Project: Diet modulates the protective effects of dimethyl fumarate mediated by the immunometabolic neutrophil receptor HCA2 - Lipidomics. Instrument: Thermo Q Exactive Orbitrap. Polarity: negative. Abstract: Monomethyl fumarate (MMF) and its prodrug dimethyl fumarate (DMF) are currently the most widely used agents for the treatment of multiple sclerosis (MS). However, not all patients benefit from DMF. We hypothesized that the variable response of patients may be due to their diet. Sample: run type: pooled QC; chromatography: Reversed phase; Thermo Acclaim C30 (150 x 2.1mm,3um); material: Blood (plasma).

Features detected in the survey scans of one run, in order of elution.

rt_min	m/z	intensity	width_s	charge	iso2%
20.94	698.874	3.8e4	16	-	-
20.94	1177.909	3.7e4	16	1	-
20.94	568.841	3.7e4	8	-	-
20.94	562.899	3.4e4	11	-	-
20.98	1109.922	1.4e5	22	1	-
20.98	1006.878	6.2e4	22	1	28
20.98	976.893	5.5e4	14	1	-
20.98	1083.905	4.8e4	19	1	20
21.03	918.851	1.2e5	11	1	-
21.03	944.866	9.9e4	16	1	-
21.03	994.880	4.9e4	16	1	-
21.08	929.782	8.1e4	14	-	-
21.08	635.635	3.4e4	77	1	-
21.12	1123.936	5.5e5	25	1	28
21.12	1191.924	1.1e5	16	1	25
21.12	1259.909	4.6e4	19	-	-
21.12	1458.036	3.5e4	30	1	42
21.17	932.866	4.6e5	11	1	24
21.17	958.881	3.4e5	19	1	-
21.17	1097.920	1.4e5	24	1	26
21.17	1418.101	1.1e5	16	1	53
21.17	922.835	3.3e4	14	1	-
21.26	1565.960	1.7e5	14	1	7
21.26	1465.967	1.7e5	14	1	-
21.26	1665.955	1.5e5	14	1	7
21.26	1365.974	1.4e5	36	1	-
21.26	1765.947	1.2e5	14	1	8
21.26	1265.982	8.4e4	119	1	-
21.26	1865.938	6.9e4	14	1	-
21.26	978.906	3.6e4	14	1	16
21.26	1965.930	3.4e4	14	1	-
21.30	946.881	1.0e5	16	1	-
21.35	649.651	4.6e4	66	1	11
21.39	656.886	7.4e4	11	-	-
21.39	378.153	4.7e4	11	-	-
21.39	429.151	4.7e4	11	-	-
21.39	1554.150	4.5e4	11	1	68
21.39	724.873	4.4e4	11	-	-
21.39	497.139	4.3e4	11	-	-
21.39	931.797	4.0e4	19	-	-
21.39	578.869	3.8e4	11	-	-
21.44	1486.163	3.1e5	14	1	55
21.44	960.897	1.8e5	11	1	24
21.44	617.624	5.2e4	8	1	-
21.44	1111.937	4.7e4	27	1	21
21.53	1165.990	4.5e4	147	-	-
21.53	352.853	3.6e4	14	-	-
21.67	311.169	1.1e5	339	-	-
21.67	1126.956	5.9e4	25	1	-
21.67	677.682	5.2e4	55	1	13
21.67	705.714	3.3e4	59	1	15
21.71	1554.228	1.8e5	14	1	67
21.71	325.185	1.7e5	489	-	-
21.71	378.154	7.4e4	14	-	-
21.71	351.135	4.0e4	14	-	-
21.76	588.899	8.2e5	11	1	4
21.76	656.887	5.2e5	11	1	-
21.76	724.874	3.5e5	11	1	-
21.76	602.914	3.5e5	11	1	5
21.76	578.870	2.5e5	11	1	36
21.76	670.902	2.2e5	11	-	-
21.76	646.858	2.2e5	11	-	-
21.76	510.882	2.1e5	11	1	28
21.76	792.862	2.0e5	11	1	-
21.76	738.890	2.0e5	11	-	-
21.76	714.846	1.7e5	11	-	-
21.76	806.877	1.2e5	11	-	-
21.76	860.850	1.1e5	11	1	-
21.76	315.042	1.1e5	62	-	-
21.76	782.833	1.0e5	11	-	-
21.76	592.886	1.0e5	11	-	-
21.76	384.936	9.8e4	14	-	-
21.76	928.837	9.5e4	11	1	-
21.76	660.874	9.1e4	11	-	-
21.76	316.948	9.0e4	14	-	-
21.76	874.865	8.8e4	11	-	-
21.76	728.861	8.8e4	11	-	-
21.76	565.126	7.2e4	14	1	-
21.76	497.139	7.1e4	14	1	-
21.76	633.114	7.0e4	11	-	-
21.76	648.855	6.9e4	11	-	-
21.76	850.820	6.9e4	11	-	-
21.76	616.930	6.8e4	11	-	-
21.76	524.898	6.8e4	11	-	-
21.76	429.151	6.6e4	14	-	-
21.76	521.914	6.5e4	14	1	-
21.76	996.825	6.0e4	11	-	-
21.76	568.841	5.9e4	14	-	-
21.76	918.809	5.7e4	11	-	-
21.76	701.102	5.7e4	8	-	-
21.76	796.848	5.6e4	11	-	-
21.76	442.894	5.4e4	11	-	-
21.76	942.853	5.3e4	14	-	-
21.76	716.843	4.8e4	14	-	-
21.76	752.905	4.8e4	17	-	-
21.76	684.918	4.6e4	11	-	-
21.76	636.830	4.5e4	17	-	-
21.76	986.796	4.2e4	11	-	-
21.76	698.874	4.2e4	11	-	-
21.76	769.089	4.1e4	17	-	-
21.76	1622.216	4.0e4	14	1	59
21.76	1010.841	3.9e4	14	-	-
21.76	864.837	3.7e4	11	-	-
21.76	379.157	3.7e4	14	-	-
21.76	1064.813	3.6e4	11	-	-
21.76	784.831	3.6e4	11	-	-
21.76	594.883	3.5e4	11	-	-
21.76	766.862	3.4e4	14	-	-
22.09	565.127	9.3e4	183	1	-
22.09	497.140	8.6e4	219	-	-
22.09	524.899	8.1e4	154	-	-
22.09	378.154	7.7e4	26	-	-
22.09	429.152	6.7e4	161	1	-
22.09	459.328	6.5e4	185	-	-
22.09	562.900	3.9e4	77	-	-
22.09	351.135	3.4e4	36	-	-
22.09	519.150	3.4e4	37	-	-
22.09	379.157	3.3e4	51	-	-
22.13	714.847	3.7e5	199	-	-
22.13	578.871	3.5e5	202	1	35
22.13	510.883	2.4e5	142	1	34
22.13	728.862	1.6e5	190	-	-
22.13	605.890	1.4e5	257	-	-
22.13	660.875	1.4e5	183	1	31
22.13	673.878	1.3e5	194	-	-
22.13	716.844	1.3e5	164	-	-
22.13	592.887	1.3e5	154	-	-
22.13	537.902	1.2e5	211	-	-
22.13	784.832	1.1e5	190	-	-
22.13	741.865	1.0e5	299	-	-
22.13	704.819	9.2e4	30	-	-
22.13	772.807	8.9e4	30	-	-
22.13	636.831	8.3e4	30	-	-
22.13	837.078	8.2e4	259	-	-
22.13	630.888	8.0e4	71	-	-
22.13	766.862	7.8e4	104	-	-
22.13	701.103	7.7e4	256	-	-
22.13	769.091	7.5e4	245	-	-
22.13	568.842	6.5e4	56	-	-
22.13	730.860	5.6e4	149	-	-
22.13	755.881	5.5e4	223	-	-
22.13	619.906	5.3e4	217	-	-
22.13	976.769	5.2e4	55	-	-
22.13	875.873	5.2e4	204	-	-
22.13	706.817	5.1e4	26	-	-
22.13	311.202	5.1e4	129	-	-
22.13	687.894	5.0e4	186	-	-
22.13	774.804	4.9e4	35	-	-
22.13	848.867	4.8e4	52	-	-
22.13	731.836	4.5e4	36	-	-
22.13	780.880	4.4e4	101	-	-
22.13	663.850	4.3e4	89	-	-
22.13	595.862	4.2e4	55	-	-
22.13	718.833	4.2e4	26	-	-
22.13	632.926	4.2e4	139	-	-
22.13	527.873	4.1e4	30	-	-
22.13	712.892	4.1e4	103	-	-
22.13	892.812	3.8e4	38	-	-
22.13	753.856	3.6e4	215	-	-
22.13	469.914	3.6e4	154	-	-
22.13	500.854	3.6e4	52	-	-
22.13	919.083	3.5e4	87	-	-
22.13	895.038	3.3e4	58	-	-
22.19	852.819	8.7e4	103	1	-
22.19	840.795	6.5e4	32	-	-
22.19	1122.770	6.5e4	352	-	-
22.19	1013.817	4.9e4	377	1	-
22.19	934.826	4.7e4	93	-	-
22.24	633.115	8.5e4	279	1	-
22.24	834.851	6.2e4	99	-	-
22.24	1136.787	5.7e4	287	-	-
22.24	564.938	3.6e4	159	-	-
22.29	796.850	1.6e5	179	1	31
22.29	648.856	1.2e5	161	1	-
22.29	861.857	8.2e4	184	-	-
22.29	877.840	6.7e4	274	1	-
22.29	442.895	5.7e4	77	-	-
22.29	908.783	5.2e4	53	-	-
22.29	1081.805	4.4e4	42	-	-
22.29	959.848	4.1e4	36	-	-
22.29	916.856	4.0e4	45	-	-
22.29	1041.043	3.9e4	52	-	-
22.29	867.812	3.7e4	46	-	-
22.33	646.859	3.3e5	194	-	-
22.33	782.834	3.0e5	193	1	-
22.33	850.822	2.4e5	143	1	-
22.33	918.810	2.0e5	149	1	38
22.33	864.838	1.6e5	101	1	34
22.33	986.796	1.4e5	212	1	37
22.33	932.826	1.4e5	136	1	-
22.33	1000.813	1.1e5	193	1	35
22.33	1054.783	9.9e4	275	1	49
22.33	809.853	9.3e4	208	1	-
22.33	793.869	8.6e4	283	-	-
22.33	1068.799	7.8e4	257	-	-
22.33	698.875	7.8e4	107	1	-
22.33	905.067	7.4e4	209	-	-
22.33	945.828	6.7e4	156	1	-
22.33	973.055	6.5e4	190	1	-
22.33	929.844	6.4e4	26	-	-
22.33	902.840	6.2e4	29	-	-
22.33	807.883	6.2e4	26	-	-
22.33	823.870	5.3e4	183	-	-
22.33	891.859	4.7e4	30	-	-
22.33	842.792	4.7e4	32	-	-
22.33	970.828	4.7e4	30	-	-
22.33	715.848	4.5e4	126	-	-
22.33	862.850	4.4e4	182	-	-
22.33	850.905	4.4e4	58	-	-
22.33	700.914	4.4e4	141	-	-
22.33	594.884	4.4e4	104	-	-
22.33	677.402	4.3e4	20	-	-
22.33	690.883	4.3e4	177	-	-
22.33	799.824	4.0e4	53	-	-
22.33	816.556	4.0e4	21	-	-
22.33	719.862	3.9e4	209	-	-
22.33	904.878	3.7e4	26	1	-
22.33	714.930	3.7e4	212	-	-
22.33	990.783	3.6e4	41	-	-
22.33	922.797	3.6e4	51	-	-
22.33	551.918	3.6e4	159	-	-
22.33	960.799	3.6e4	26	-	-
22.33	306.919	3.5e4	26	-	-
22.33	918.889	3.5e4	40	-	-
22.33	742.877	3.5e4	43	-	-
22.33	768.902	3.5e4	158	-	-
22.33	786.820	3.4e4	43	-	-
22.33	1027.837	3.3e4	42	1	-
22.33	984.844	3.3e4	66	-	-
22.38	854.808	4.1e4	36	-	-
22.96	676.399	1.5e5	13	1	33
22.96	648.367	9.1e4	13	1	34
22.96	732.461	7.7e4	13	-	-
22.96	900.651	4.1e4	25	-	-
22.96	761.496	3.9e4	16	-	-
22.96	668.367	3.9e4	15	-	-
22.96	638.339	3.7e4	17	-	-
22.96	722.433	3.4e4	20	-	-
22.96	1417.238	3.3e4	48	-	-
23.01	969.841	3.7e4	204	-	-
23.03	705.433	6.4e4	6	-	-
23.03	715.462	3.7e4	22	-	-
23.03	798.554	3.4e4	19	-	-
23.31	1030.824	3.4e4	115	-	-
23.33	962.836	3.6e4	145	-	-
23.33	1272.763	3.6e4	76	-	-
23.41	1168.791	3.3e4	25	-	-
23.46	998.822	3.7e4	166	1	-
23.53	760.864	3.5e4	212	-	-
23.64	650.364	3.6e4	18	-	-
23.69	1239.023	3.7e4	221	-	-
23.71	1164.958	4.8e4	195	1	-
23.71	1182.962	4.5e4	194	-	-
23.71	722.433	3.8e4	15	-	-
23.71	734.460	3.7e4	18	-	-
23.85	758.870	6.0e4	251	-	-
23.90	828.853	3.7e4	120	-	-
23.93	731.885	4.4e4	148	-	-
23.98	826.858	4.8e4	248	-	-
23.98	782.915	3.6e4	299	-	-
24.01	772.886	3.5e4	173	-	-
24.03	1202.785	3.5e4	105	-	-
24.12	935.846	3.3e4	139	-	-
24.15	901.853	4.0e4	88	-	-
24.15	1003.835	3.3e4	111	-	-
24.19	697.889	3.9e4	102	-	-
24.22	894.845	3.6e4	237	-	-
24.34	1221.019	4.5e4	172	-	-
24.34	1137.929	4.0e4	207	-	-
24.36	1250.053	3.9e4	147	1	-
24.43	1126.897	4.0e4	285	-	-
24.50	1210.993	4.4e4	50	-	-
24.50	1240.026	3.8e4	146	-	-
24.55	1277.082	3.6e4	103	-	-
24.55	1108.896	3.5e4	311	1	-
24.67	1165.962	3.4e4	59	-	-
24.81	1192.989	5.3e4	113	-	-
24.81	1305.113	3.6e4	73	-	-
24.90	1278.085	3.8e4	246	-	-
24.95	1193.993	4.0e4	203	-	-
24.95	1127.900	3.3e4	188	1	-
25.04	997.832	5.1e4	177	-	-
25.07	1155.933	4.0e4	152	-	-
25.25	551.786	4.2e4	10	-	-
25.25	1183.965	4.1e4	120	-	-
25.25	718.446	3.5e4	12	-	-
25.28	1211.996	3.7e4	55	-	-
25.46	1154.930	4.6e4	149	-	-
25.46	1222.022	4.0e4	205	1	-
25.73	1136.926	5.0e4	25	-	-
25.73	1249.050	4.1e4	189	-	-
25.85	1184.963	3.6e4	77	-	-
25.92	1865.945	3.3e4	36	-	-
26.42	1204.774	5.6e4	23	-	-
26.42	1065.817	4.5e4	95	-	-
26.42	978.761	4.1e4	142	-	-
26.56	702.878	4.2e4	51	-	-
26.83	867.857	3.6e4	52	-	-
26.83	1165.961	3.3e4	32	-	-
27.05	566.901	4.4e4	165	-	-
27.19	969.839	3.8e4	87	-	-
27.33	1258.745	4.5e4	116	-	-
27.60	1394.721	3.3e4	26	-	-
28.33	817.557	3.5e4	22	-	-
28.33	1165.989	3.3e4	100	-	-
28.35	672.446	4.4e4	495	-	-
28.39	1149.791	3.5e4	458	-	-
28.71	816.554	6.7e4	24	-	-
29.74	742.489	1.3e5	645	1	-
29.74	910.773	4.2e4	488	-	-
29.74	1765.951	3.6e4	19	-	-
29.76	676.397	2.7e5	491	1	34
29.76	571.850	2.2e5	7	1	-
29.76	686.426	2.2e5	674	1	-
29.76	704.429	2.1e5	651	1	36
29.76	648.366	1.9e5	445	-	-
29.76	714.458	1.6e5	636	1	21
29.76	557.834	1.5e5	7	-	-
29.76	658.395	1.4e5	569	1	-
29.76	770.520	9.6e4	425	-	-
29.76	760.491	9.4e4	677	1	44
29.76	438.099	9.4e4	632	-	-
29.76	666.369	9.2e4	483	-	-
29.76	788.523	8.4e4	517	1	35
29.76	700.478	8.1e4	526	1	-
29.76	798.552	7.9e4	327	1	-
29.76	650.363	6.9e4	65	-	-
29.76	694.400	6.8e4	292	-	-
29.76	668.366	6.7e4	214	1	-
29.76	483.797	6.3e4	6	-	-
29.76	690.449	5.9e4	133	-	-
29.76	826.584	5.5e4	77	-	-
29.76	469.781	5.3e4	8	-	-
29.76	570.834	5.3e4	14	-	-
29.76	718.481	5.2e4	11	-	-
29.76	688.741	4.5e4	8	-	-
29.76	672.412	4.4e4	18	-	-
29.76	569.855	4.3e4	15	-	-
29.76	854.615	4.2e4	83	-	-
29.76	380.885	4.1e4	16	-	-
29.76	793.839	3.8e4	55	-	-
29.76	380.922	3.6e4	30	-	-
29.76	599.881	3.5e4	8	-	-
29.76	1114.734	3.5e4	18	-	-
29.76	701.777	3.5e4	12	-	-
29.76	707.824	3.5e4	25	-	-
30.01	690.881	3.3e4	67	-	-
30.08	1051.777	3.4e4	86	-	-
30.12	1201.785	3.5e4	55	-	-
30.36	1147.816	3.4e4	97	-	-
30.39	696.397	4.4e4	308	-	-
30.41	1133.797	3.4e4	31	-	-
30.57	634.889	5.3e4	51	-	-
30.84	1149.791	3.3e4	130	1	-
30.87	1277.081	3.5e4	106	-	-
31.11	1486.754	3.7e4	8	-	-
31.42	707.824	3.5e4	39	-	-
32.13	750.463	3.5e4	43	-	-
32.29	1065.815	3.7e4	87	-	-
32.44	640.334	3.8e4	253	-	-
32.67	734.458	6.4e4	408	-	-
32.80	1065.801	3.5e4	7	-	-
32.91	867.857	3.3e4	211	-	-
32.93	756.541	4.7e4	149	-	-
32.93	1340.748	3.4e4	172	-	-
33.09	1027.832	3.3e4	122	-	-
33.56	643.852	7.0e4	615	-	-
33.58	861.828	3.8e4	288	-	-
33.69	1201.784	3.4e4	199	1	-
34.22	1065.812	3.6e4	133	1	-
34.28	983.789	3.8e4	132	-	-
34.40	929.819	3.6e4	31	-	-
34.53	589.880	4.8e4	488	-	-
34.64	847.815	5.7e4	552	-	-
34.64	521.892	3.5e4	57	-	-
34.71	969.839	3.3e4	97	-	-
34.76	1154.928	3.3e4	122	1	61
34.87	575.864	4.8e4	540	-	-
34.97	732.460	1.3e5	679	-	-
35.11	728.510	5.3e4	493	-	-
35.11	700.443	5.1e4	531	-	-
35.20	1105.814	3.3e4	10	-	-
35.35	624.805	5.3e4	453	-	-
35.49	1065.802	3.6e4	24	-	-
35.65	770.864	3.3e4	83	-	-
35.73	733.463	6.4e4	438	-	-
35.73	756.505	3.4e4	207	-	-
35.80	844.585	4.2e4	216	1	-
35.82	649.369	6.6e4	458	-	-
35.82	667.372	4.1e4	45	-	-
35.82	679.397	4.1e4	84	-	-
35.89	722.431	4.4e4	126	-	-
35.91	638.337	5.4e4	489	-	-
36.04	861.828	3.6e4	111	-	-
36.04	1046.747	3.3e4	57	-	-
36.09	1065.813	3.9e4	71	-	-
36.18	428.070	5.9e4	604	-	-
36.20	1250.052	3.3e4	8	-	-
36.42	784.573	3.3e4	464	-	-
36.50	1149.790	3.9e4	16	1	-
